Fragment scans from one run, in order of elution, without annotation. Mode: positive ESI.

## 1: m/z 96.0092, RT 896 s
87.004 (100) | 96.010 (90) | 86.006 (23) | 93.019 (13) | 87.125 (7)

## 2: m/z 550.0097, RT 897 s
526.993 (100) | 527.496 (26) | 115.961 (22) | 133.969 (20) | 247.933 (9) | 527.993 (8) | 538.498 (6) | 526.001 (6) | 470.991 (5) | 151.979 (4) | 539.000 (4) | 528.995 (4) | 496.480 (4) | 113.965 (3) | 339.933 (3) | 202.965 (3) | 536.995 (3) | 95.011 (3) | 245.944 (3) | 74.931 (3) | 226.893 (3) | 528.494 (3) | 228.937 (2) | 248.920 (2) | 505.718 (2) | 523.947 (2) | 539.499 (2) | 518.010 (2) | 391.928 (2) | 453.950 (2) | 471.181 (2) | 526.075 (2)

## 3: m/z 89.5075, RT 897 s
87.004 (100) | 86.007 (12) | 77.999 (6)

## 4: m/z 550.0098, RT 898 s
526.996 (100) | 538.504 (77) | 527.494 (22) | 539.492 (22) | 537.505 (22) | 539.000 (21) | 115.959 (16) | 526.857 (15) | 166.932 (14) | 133.969 (12) | 529.006 (12) | 349.162 (11) | 113.966 (10) | 527.458 (10) | 480.137 (9) | 250.913 (9) | 397.265 (9) | 513.553 (9) | 166.950 (8) | 460.994 (8) | 493.760 (8) | 528.481 (8) | 548.505 (8) | 475.948 (8) | 126.828 (7) | 528.433 (7) | 537.991 (7) | 95.009 (7) | 463.706 (7) | 531.159 (7) | 526.490 (7) | 491.954 (6) | 280.884 (6) | 74.933 (6) | 462.982 (6) | 185.950 (5)

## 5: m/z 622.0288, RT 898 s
622.027 (100) | 393.972 (14) | 455.980 (13) | 311.952 (12) | 290.931 (12) | 331.951 (9) | 190.975 (8) | 373.970 (6) | 540.006 (6) | 333.954 (6) | 289.941 (6) | 415.993 (6) | 113.865 (5) | 325.718 (5) | 352.951 (5) | 411.978 (5) | 573.615 (5) | 302.813 (5) | 204.957 (4) | 218.990 (4) | 224.913 (4) | 269.927 (4) | 285.955 (4) | 288.934 (4) | 553.168 (4) | 170.967 (4) | 243.952 (4) | 244.926 (4) | 267.943 (4) | 444.919 (4) | 266.986 (4) | 352.015 (4) | 578.149 (4) | 164.999 (4) | 498.985 (4) | 555.172 (4)

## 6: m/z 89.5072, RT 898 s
87.004 (100) | 88.005 (18) | 86.501 (5) | 74.939 (4)

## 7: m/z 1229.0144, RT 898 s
1229.015 (100) | 872.953 (29) | 1097.017 (21) | 508.311 (17) | 984.981 (17) | 275.812 (10) | 246.873 (10) | 1061.158 (10) | 1129.645 (10) | 516.881 (9) | 669.658 (8) | 874.940 (8) | 1097.096 (8) | 225.896 (8) | 689.680 (8) | 994.404 (8) | 236.936 (7) | 258.959 (7) | 984.785 (7) | 509.711 (7) | 536.913 (7) | 853.001 (7) | 1076.961 (7) | 404.905 (6) | 606.083 (6) | 648.948 (6) | 648.922 (6) | 832.926 (6) | 384.809 (6) | 873.987 (6) | 1097.968 (6) | 134.986 (5) | 740.924 (5) | 760.957 (5) | 872.878 (5) | 1096.961 (5)

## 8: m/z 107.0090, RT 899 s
87.005 (100) | 96.010 (52) | 99.947 (19) | 104.950 (19) | 90.947 (17) | 90.904 (15) | 86.007 (11) | 98.009 (10) | 100.943 (10) | 97.953 (8) | 97.965 (8) | 105.017 (8) | 96.999 (7) | 88.954 (6) | 95.046 (6) | 89.936 (6) | 98.947 (5)

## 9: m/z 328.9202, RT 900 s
282.884 (100) | 264.873 (49) | 246.861 (18) | 226.893 (15) | 281.893 (12) | 127.867 (8) | 280.871 (8) | 195.885 (8) | 145.876 (8) | 188.871 (8) | 233.913 (8) | 118.944 (7) | 283.859 (7) | 178.887 (7) | 244.859 (7) | 278.852 (7) | 263.875 (6) | 265.880 (6) | 156.861 (6) | 189.869 (6) | 280.805 (6) | 125.869 (5) | 130.992 (5) | 190.869 (5) | 246.829 (5) | 305.898 (5) | 172.871 (5) | 224.900 (5) | 177.886 (5) | 198.898 (5) | 214.911 (5) | 248.867 (5) | 254.885 (5) | 274.805 (5) | 310.873 (5) | 160.870 (4)

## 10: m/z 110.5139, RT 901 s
87.004 (100) | 96.009 (75) | 97.009 (22) | 99.949 (14) | 99.012 (13) | 86.006 (7) | 90.947 (7) | 105.014 (7) | 88.003 (6) | 106.016 (5) | 78.000 (5) | 95.012 (3) | 107.010 (3) | 88.025 (2)

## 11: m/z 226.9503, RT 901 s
181.950 (100) | 186.958 (60) | 163.939 (43) | 204.964 (31) | 114.971 (27) | 179.977 (20) | 202.971 (20) | 142.965 (19) | 179.953 (16) | 126.968 (12) | 163.964 (12) | 113.962 (11) | 118.943 (11) | 182.953 (11) | 128.952 (10) | 135.948 (10) | 161.969 (10) | 143.961 (9) | 97.964 (9) | 89.938 (9) | 160.978 (8) | 184.984 (8) | 159.974 (8) | 146.967 (7) | 138.992 (7) | 127.977 (6) | 184.945 (6) | 108.959 (6) | 141.956 (6) | 145.945 (6) | 163.901 (6) | 119.949 (6) | 146.934 (6) | 172.980 (6) | 116.972 (5) | 125.958 (5)

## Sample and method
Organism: Mus musculus
MS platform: Bruker impact HD (Q-TOF)
Preparation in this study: Untargeted LC-MS/MS on a Bruker impact HD Q-TOF of extracts from maternal and fetal tissues, serum, urine, feces and cecal content.
Run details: time: embryonic day 17.5
Study: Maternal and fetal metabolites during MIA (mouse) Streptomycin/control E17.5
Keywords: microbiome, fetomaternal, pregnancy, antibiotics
